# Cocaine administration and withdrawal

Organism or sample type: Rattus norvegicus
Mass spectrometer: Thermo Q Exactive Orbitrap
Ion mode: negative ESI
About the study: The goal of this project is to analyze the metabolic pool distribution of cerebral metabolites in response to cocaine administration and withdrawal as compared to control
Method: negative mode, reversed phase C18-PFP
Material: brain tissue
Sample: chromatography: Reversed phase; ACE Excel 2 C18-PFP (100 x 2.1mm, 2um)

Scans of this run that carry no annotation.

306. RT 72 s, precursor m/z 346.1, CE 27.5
210.9 / 100.0
212.0 / 4.6

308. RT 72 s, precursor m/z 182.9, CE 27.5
164.9 / 100.0

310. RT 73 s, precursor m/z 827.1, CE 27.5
341.0 / 14.5
383.1 / 6.7
442.9 / 8.3
485.1 / 7.3
503.0 / 62.7
545.3 / 6.4
587.1 / 11.7
605.0 / 7.4
665.1 / 100.0
707.2 / 15.2
749.0 / 35.4
767.0 / 24.3

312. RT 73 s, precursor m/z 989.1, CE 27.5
323.1 / 20.6
503.0 / 13.8
587.0 / 6.2
604.9 / 9.4
665.0 / 43.7
707.3 / 18.5
749.1 / 20.9
766.9 / 6.8
827.1 / 100.0
869.3 / 4.7
911.2 / 6.4
929.0 / 6.2

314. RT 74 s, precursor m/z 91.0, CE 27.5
59.0 / 8.5
71.0 / 11.7
89.0 / 4.8
91.0 / 100.0

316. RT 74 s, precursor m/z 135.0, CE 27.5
91.1 / 0.7
92.0 / 2.7
134.9 / 100.0

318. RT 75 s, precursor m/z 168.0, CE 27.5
123.9 / 100.0
148.0 / 84.4

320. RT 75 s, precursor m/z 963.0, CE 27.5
340.9 / 4.5
503.2 / 4.8
586.9 / 4.9
605.0 / 8.9
646.0 / 4.4
664.7 / 21.9
749.2 / 6.6
821.7 / 7.5
826.7 / 100.0
827.4 / 78.8
830.2 / 6.4
945.4 / 4.5

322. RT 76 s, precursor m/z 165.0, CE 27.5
121.0 / 4.8
137.0 / 87.4
138.0 / 5.8
149.0 / 8.3
164.9 / 100.0

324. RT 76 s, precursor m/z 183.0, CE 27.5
139.0 / 4.0
165.0 / 100.0

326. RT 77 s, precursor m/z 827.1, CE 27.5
341.0 / 10.5
383.1 / 22.3
443.0 / 11.0
485.2 / 35.7
503.1 / 57.1
545.2 / 38.4
586.9 / 31.5
604.4 / 5.3
605.1 / 8.3
647.3 / 7.0
665.1 / 100.0
707.4 / 10.1
749.2 / 92.1
766.5 / 5.4
767.1 / 11.7
808.6 / 11.6
809.3 / 27.8

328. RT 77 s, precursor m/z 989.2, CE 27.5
383.2 / 9.2
485.2 / 83.1
605.1 / 21.5
665.1 / 63.0
707.3 / 10.1
749.1 / 23.3
766.9 / 9.4
827.1 / 100.0
869.2 / 8.6
911.1 / 22.1
928.9 / 8.2

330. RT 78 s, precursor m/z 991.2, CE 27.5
383.2 / 5.9
485.2 / 44.0
486.2 / 40.3
503.0 / 7.1
504.0 / 5.5
605.1 / 14.3
606.1 / 17.1
665.0 / 44.3
666.0 / 72.9
708.3 / 8.1
749.3 / 12.2
750.1 / 24.7
768.1 / 11.9
827.2 / 34.2
828.1 / 100.0
870.4 / 10.5
912.1 / 49.9
930.1 / 14.2

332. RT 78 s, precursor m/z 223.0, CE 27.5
205.2 / 37.5
206.0 / 100.0

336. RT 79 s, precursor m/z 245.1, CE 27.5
185.0 / 12.5
203.0 / 100.0
204.1 / 5.2
228.1 / 12.2

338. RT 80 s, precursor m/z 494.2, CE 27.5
160.9 / 84.5
221.3 / 4.3
251.4 / 6.5
252.2 / 6.4
281.8 / 4.4
297.3 / 8.1
331.1 / 6.4
364.2 / 6.0
372.2 / 16.5
381.9 / 4.7
383.2 / 9.7
402.8 / 18.4
405.2 / 7.3
413.1 / 7.9
434.4 / 78.5
449.3 / 6.3
454.1 / 11.5
455.3 / 42.2
457.1 / 9.3
461.2 / 7.1
464.0 / 100.0
485.1 / 81.6

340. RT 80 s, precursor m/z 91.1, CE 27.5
58.9 / 6.1
70.9 / 8.4
89.0 / 5.3
90.9 / 100.0

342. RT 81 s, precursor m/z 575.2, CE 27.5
220.9 / 8.3
238.3 / 7.9
272.2 / 10.4
329.2 / 4.1
344.2 / 11.2
383.4 / 9.0
411.3 / 9.3
416.1 / 13.9
418.5 / 5.7
463.9 / 10.3
494.3 / 74.7
515.3 / 100.0
530.5 / 17.7
531.2 / 15.9
536.1 / 70.7
543.5 / 7.2
545.1 / 35.9
552.0 / 16.6
556.2 / 35.0
557.6 / 36.7
564.9 / 23.7

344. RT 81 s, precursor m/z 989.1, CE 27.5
485.1 / 8.2
503.0 / 27.2
545.4 / 14.8
574.9 / 4.8
604.9 / 28.6
647.1 / 8.1
665.0 / 100.0
707.3 / 14.5
749.0 / 33.6
767.0 / 17.5
827.0 / 90.9
869.3 / 6.4
911.1 / 44.7
929.0 / 7.9
971.1 / 8.6

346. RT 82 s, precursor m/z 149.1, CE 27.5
75.0 / 2.0
88.9 / 1.0
101.0 / 21.7
104.9 / 1.1
121.9 / 0.9
129.8 / 3.2
131.1 / 1.4
133.6 / 2.2
149.0 / 100.0

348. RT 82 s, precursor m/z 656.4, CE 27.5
221.2 / 4.4
241.2 / 5.0
464.1 / 4.1
536.2 / 4.2
575.0 / 52.9
575.7 / 7.9
596.3 / 60.6
596.9 / 6.8
617.2 / 100.0
626.1 / 80.2

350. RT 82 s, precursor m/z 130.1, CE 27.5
130.1 / 100.0

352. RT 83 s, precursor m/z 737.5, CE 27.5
575.2 / 10.3
596.3 / 9.7
617.2 / 21.8
626.1 / 14.4
656.1 / 100.0
656.9 / 8.7
665.1 / 4.2
677.2 / 93.4
698.1 / 96.0
698.8 / 5.8
707.1 / 71.1
719.4 / 4.4

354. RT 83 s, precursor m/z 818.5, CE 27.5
617.2 / 6.1
656.3 / 38.1
677.3 / 18.4
698.3 / 17.1
707.1 / 17.7
737.2 / 94.4
738.0 / 7.8
758.2 / 61.7
779.1 / 100.0
779.8 / 9.3
788.2 / 61.0

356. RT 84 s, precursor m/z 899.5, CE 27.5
485.3 / 5.5
647.2 / 7.8
698.4 / 12.2
737.2 / 49.2
758.5 / 30.5
779.2 / 33.3
788.2 / 22.0
818.1 / 91.4
818.8 / 20.3
827.3 / 8.5
839.3 / 79.8
839.9 / 11.9
860.3 / 100.0
860.9 / 11.0
869.4 / 38.0

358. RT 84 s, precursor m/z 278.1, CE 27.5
101.0 / 6.1
116.0 / 12.4
158.0 / 6.3
161.0 / 8.8
188.1 / 100.0
200.1 / 4.2
218.1 / 12.1
230.0 / 43.3
260.0 / 10.1

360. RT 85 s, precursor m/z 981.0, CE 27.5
647.0 / 6.0
779.4 / 7.7
780.0 / 4.4
818.5 / 44.8
839.5 / 31.0
860.5 / 31.1
869.5 / 20.9
899.5 / 100.0
900.7 / 4.3
920.6 / 61.3
941.5 / 88.5
950.5 / 34.0

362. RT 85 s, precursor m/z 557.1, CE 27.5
187.9 / 12.2
230.1 / 4.5
278.0 / 100.0

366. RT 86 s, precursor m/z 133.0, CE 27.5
133.1 / 100.0

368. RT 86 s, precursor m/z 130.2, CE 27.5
130.1 / 100.0

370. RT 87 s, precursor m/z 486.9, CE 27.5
200.0 / 4.1
243.1 / 100.0

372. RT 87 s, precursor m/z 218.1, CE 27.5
87.9 / 100.0
146.1 / 6.3

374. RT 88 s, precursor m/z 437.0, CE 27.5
218.2 / 100.0

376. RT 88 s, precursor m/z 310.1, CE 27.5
148.1 / 12.5
220.1 / 100.0
250.0 / 5.3
262.0 / 62.4
289.7 / 6.1
292.1 / 5.3

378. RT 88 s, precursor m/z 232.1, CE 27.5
79.9 / 4.2
81.0 / 4.3
151.0 / 8.3
152.0 / 100.0
153.0 / 8.1

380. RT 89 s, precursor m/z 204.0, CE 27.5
160.0 / 100.0
161.1 / 4.4

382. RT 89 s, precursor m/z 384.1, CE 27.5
128.9 / 5.5
134.2 / 6.4
135.0 / 100.0
176.1 / 23.8
187.9 / 27.2
248.0 / 76.8
249.1 / 4.0
254.0 / 22.0
255.1 / 4.8
283.1 / 4.9

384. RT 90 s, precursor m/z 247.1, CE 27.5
118.0 / 100.0
127.9 / 48.8

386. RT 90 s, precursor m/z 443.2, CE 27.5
282.2 / 7.0
314.3 / 4.7
326.1 / 84.0
327.2 / 15.0
339.2 / 9.1
340.2 / 7.7
355.2 / 14.9
356.4 / 4.2
357.2 / 24.4
358.2 / 5.3
381.2 / 46.8
382.2 / 11.7
383.2 / 9.1
399.2 / 66.4
400.3 / 21.2
401.2 / 100.0
402.2 / 21.2
425.1 / 22.3
426.3 / 4.6

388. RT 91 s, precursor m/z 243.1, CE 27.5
180.1 / 5.3
198.0 / 100.0
200.1 / 4.4
201.1 / 16.4
